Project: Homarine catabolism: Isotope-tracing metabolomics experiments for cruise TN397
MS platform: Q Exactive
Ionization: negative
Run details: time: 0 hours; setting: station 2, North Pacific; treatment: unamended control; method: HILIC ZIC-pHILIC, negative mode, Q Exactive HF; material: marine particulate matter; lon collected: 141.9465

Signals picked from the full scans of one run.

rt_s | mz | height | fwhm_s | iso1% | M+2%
930 | 136.0507 | 8.3e5 | 21 | - | -
930 | 122.0349 | 7.6e5 | 22 | - | -
931 | 90.9702 | 9.6e5 | 6 | - | -
934 | 80.9640 | 7.8e5 | 8 | - | -
936 | 61.9871 | 1.4e6 | 9 | - | -
940 | 90.9702 | 1.0e6 | 10 | - | -
941 | 61.9871 | 1.7e6 | 5 | - | -
942 | 80.9640 | 1.3e6 | 29 | - | -
944 | 61.9871 | 1.8e6 | 5 | - | -
944 | 76.9868 | 1.2e6 | 10 | - | -
944 | 98.9657 | 7.9e5 | 6 | - | -
944 | 95.0240 | 6.1e5 | 91 | - | -
945 | 90.9702 | 1.2e6 | 9 | - | -
946 | 212.0747 | 2.5e7 | 744 | 10 | -
948 | 118.0400 | 7.9e5 | 64 | - | -
948 | 90.0086 | 7.8e5 | 34 | - | -
948 | 121.0509 | 7.4e5 | 45 | - | -
948 | 171.0669 | 5.9e5 | 67 | 10 | -
950 | 98.9657 | 7.7e5 | 6 | - | -
950 | 61.0005 | 6.0e5 | 35 | - | -
953 | 61.9871 | 1.7e6 | 7 | - | -
954 | 107.0352 | 3.7e6 | 90 | 4 | -
954 | 109.0396 | 3.4e6 | 147 | 5 | -
954 | 132.0557 | 2.0e6 | 90 | - | -
954 | 92.0243 | 1.8e6 | 48 | - | -
954 | 68.0130 | 1.4e6 | 34 | - | -
954 | 145.0511 | 1.3e6 | 34 | 10 | -
954 | 136.0507 | 1.1e6 | 27 | 7 | -
954 | 148.0508 | 1.1e6 | 34 | 7 | -
954 | 120.0557 | 1.0e6 | 47 | - | -
954 | 82.0399 | 1.0e6 | 55 | - | -
954 | 122.0349 | 1.0e6 | 35 | 6 | 6
954 | 105.0447 | 9.4e5 | 29 | - | -
954 | 134.0350 | 8.0e5 | 35 | 12 | -
954 | 123.0553 | 7.4e5 | 40 | - | -
954 | 95.0240 | 7.4e5 | 29 | - | -
954 | 124.0506 | 6.7e5 | 97 | - | -
954 | 107.0240 | 6.4e5 | 34 | - | -
954 | 97.0396 | 5.7e5 | 103 | - | -
955 | 81.0446 | 8.5e5 | 80 | - | -
